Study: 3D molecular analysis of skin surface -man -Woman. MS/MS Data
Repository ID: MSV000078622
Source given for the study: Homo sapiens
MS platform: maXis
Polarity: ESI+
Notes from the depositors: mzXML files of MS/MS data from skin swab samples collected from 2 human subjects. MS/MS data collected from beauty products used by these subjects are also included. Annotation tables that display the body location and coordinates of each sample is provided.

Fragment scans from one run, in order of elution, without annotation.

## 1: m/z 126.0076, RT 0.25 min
106.017	14
110.007	100
110.035	16
110.068	20
111.959	5
116.036	22

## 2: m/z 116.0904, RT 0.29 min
87.891	44
87.969	9
97.074	70
99.041	42
114.061	100

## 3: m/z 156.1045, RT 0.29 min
93.046	13
95.058	12
110.068	100
110.092	11
111.051	24
111.074	36
111.846	5
112.044	10
112.073	9
112.966	11
116.878	5
119.017	14
120.979	11
137.046	12
138.033	13
139.052	10
154.080	11

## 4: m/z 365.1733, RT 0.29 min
148.962	64
154.016	61
167.992	59
168.976	62
200.040	75
203.053	100
213.053	60
233.064	65
237.186	61
248.129	64
249.039	61
264.057	67
266.036	59
276.083	59
281.071	70
297.057	63
303.052	64
306.093	60

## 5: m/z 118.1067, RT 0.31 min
93.042	8
102.053	16
116.012	9
116.068	100
116.090	10

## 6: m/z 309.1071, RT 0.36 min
119.052	34
123.051	39
130.044	37
136.069	63
145.018	36
165.054	54
173.009	87
182.079	100
192.026	67
193.125	36
198.064	34
207.016	42
219.015	44
221.031	51
237.026	79
248.092	39
253.090	45
255.034	96

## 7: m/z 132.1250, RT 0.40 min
91.016	49
101.937	33
103.052	35
104.936	27
112.006	39
113.962	44
115.084	11
116.036	27
116.068	70
126.040	8
130.051	100

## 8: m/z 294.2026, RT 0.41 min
102.091	20
120.084	12
129.054	12
140.923	11
142.123	26
160.131	100
161.134	27
166.089	36
189.963	11
218.062	10
220.921	9
234.068	13
243.199	9
251.103	9
256.272	9
258.919	9
274.218	9
292.105	9

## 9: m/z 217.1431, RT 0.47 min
125.041	70
131.922	50
132.104	69
136.920	70
157.086	81
174.985	72
175.019	78
184.040	100
192.937	96
193.003	63
197.007	100
201.117	74
201.167	83

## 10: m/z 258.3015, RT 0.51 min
111.121	31
126.975	26
133.081	9
146.074	18
160.085	18
193.980	34
197.071	16
198.883	12
221.141	21
222.887	19
225.117	24
239.149	23
243.133	100
256.266	25

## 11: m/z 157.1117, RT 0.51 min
97.057	45
100.931	46
106.990	56
110.069	100
111.071	52
112.952	55
115.026	55
115.074	42
116.970	39
124.026	23
124.828	27
126.029	60
128.070	52
135.025	41
141.958	37

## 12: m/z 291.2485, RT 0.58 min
97.988	16
112.071	15
117.121	27
136.918	20
140.107	29
142.119	18
157.106	18
160.132	100
161.055	29
179.063	22
227.953	17
246.187	32
248.917	23
252.012	18
273.215	52
274.218	24
289.120	28
289.699	29

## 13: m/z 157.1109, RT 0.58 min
106.986	47
110.070	100
111.100	33
116.974	53
117.930	50
133.035	38
137.023	47
141.962	36

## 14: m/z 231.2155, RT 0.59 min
103.035	59
113.964	100
128.945	75
132.095	80
151.040	90
152.123	98
158.087	31
179.971	84
193.883	47
213.084	82
215.087	78
229.156	76
231.218	39

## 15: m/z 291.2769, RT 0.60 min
118.068	36
142.064	33
142.122	32
149.018	22
157.088	29
160.131	100
161.063	32
214.119	30
218.212	27
233.122	24
249.187	22
251.094	37
261.139	21
273.073	20
273.213	44
274.223	28
289.073	34
289.195	27

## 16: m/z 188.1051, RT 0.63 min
115.054	38
117.065	41
118.063	100
118.960	40
119.065	33
120.033	9
121.965	35
125.982	8
126.053	34
141.957	35
143.072	44
144.080	36
145.927	35
146.058	98
167.974	44
170.004	36
180.909	27

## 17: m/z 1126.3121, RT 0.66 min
188.068	58
189.061	36
203.063	33
204.136	28
205.097	74
249.058	29
369.111	26
636.837	29
654.501	24
714.800	31
852.911	25
900.795	43
922.003	100
927.389	28
944.047	28
1038.365	31
1072.917	38
1093.539	27

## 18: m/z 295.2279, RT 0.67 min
98.097	16
115.967	24
160.133	24
161.134	17
164.889	15
182.992	13
221.117	11
235.058	4
236.059	22
239.243	17
249.051	16
255.091	21
256.912	18
257.252	15
277.208	16
293.109	9
293.242	100
293.303	22

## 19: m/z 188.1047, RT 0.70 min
118.063	100
121.970	37
128.949	34
143.068	45
144.076	96
144.104	40
144.953	40
145.925	54
146.060	30
147.968	35
149.810	33
156.033	54
158.984	30
167.062	31
167.978	36
168.069	27
169.973	50
170.058	41

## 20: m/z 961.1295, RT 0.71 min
133.977	81
392.155	47
400.115	58
504.994	41
517.287	50
632.926	44
682.812	56
699.904	47
738.895	55
747.819	53
756.780	73
762.697	64
772.891	100
814.372	69
873.440	72
899.440	44
899.547	47
922.004	52

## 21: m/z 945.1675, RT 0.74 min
344.239	32
401.796	65
416.762	68
484.001	100
521.755	58
571.341	53
587.143	30
598.737	41
667.818	52
683.125	47
690.968	70
713.954	61
786.921	74
790.151	71
790.503	65
807.058	42
829.946	73
850.820	91

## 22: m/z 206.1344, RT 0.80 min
115.050	7
118.064	19
128.047	4
128.950	3
130.070	4
132.079	13
143.071	9
144.078	8
146.058	16
147.060	7
155.059	4
159.095	7
165.984	4
186.957	5
188.069	100
189.035	3
189.073	18
190.077	8

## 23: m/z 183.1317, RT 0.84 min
98.962	16
116.944	20
118.943	14
141.957	100
141.977	18
143.114	16
143.989	14
145.925	14
157.977	15
158.969	16
159.014	21
159.968	23
163.075	13
163.939	19
167.075	14
178.852	19
181.072	22
183.133	19

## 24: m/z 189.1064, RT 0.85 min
115.056	43
117.065	41
118.065	53
119.069	40
119.954	40
123.967	27
126.946	29
128.954	32
129.053	35
143.070	28
144.080	65
145.992	31
146.060	100
161.984	35
167.976	60
169.046	42
169.090	37
170.062	29

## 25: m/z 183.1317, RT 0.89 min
97.966	30
111.970	39
112.955	36
116.975	24
124.108	35
135.972	31
139.961	43
141.959	100
142.955	85
143.953	24
155.073	23
159.968	71
165.057	34
168.036	28
173.074	28
177.980	28
179.990	30
181.070	73

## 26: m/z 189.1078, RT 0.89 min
100.933	26
109.060	24
110.976	31
115.050	27
118.060	23
119.067	27
125.986	23
128.981	29
143.072	31
144.960	30
146.059	100
147.063	32
149.966	20
155.105	28
170.059	26
171.096	20
187.090	28
187.114	24

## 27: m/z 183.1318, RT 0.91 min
97.968	41
98.061	27
118.943	32
125.984	32
136.067	23
137.086	37
139.959	27
141.063	27
141.957	100
142.962	38
143.956	41
147.040	36
159.965	36
163.141	24
165.083	27
166.957	40
181.049	26
181.077	31

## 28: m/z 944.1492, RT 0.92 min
383.087	70
416.750	76
533.294	83
536.082	82
584.313	50
588.920	91
667.799	50
691.001	63
695.254	56
723.905	83
724.371	59
768.826	74
809.829	100
810.448	59
818.905	52
852.645	54
902.852	82
933.076	78

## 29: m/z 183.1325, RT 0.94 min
97.963	36
98.964	13
118.945	21
120.909	14
125.982	14
131.976	16
137.030	23
139.959	14
141.957	100
143.100	16
143.957	16
155.063	14
159.968	26
160.970	17
162.108	13
165.094	25
165.956	12
167.109	12

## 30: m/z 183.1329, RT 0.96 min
97.966	59
98.974	23
99.005	27
110.964	36
113.962	26
114.956	44
135.944	23
140.034	25
141.957	100
142.957	39
143.939	26
149.964	28
157.973	26
159.967	75
163.000	24
165.035	28
168.108	27
181.043	28
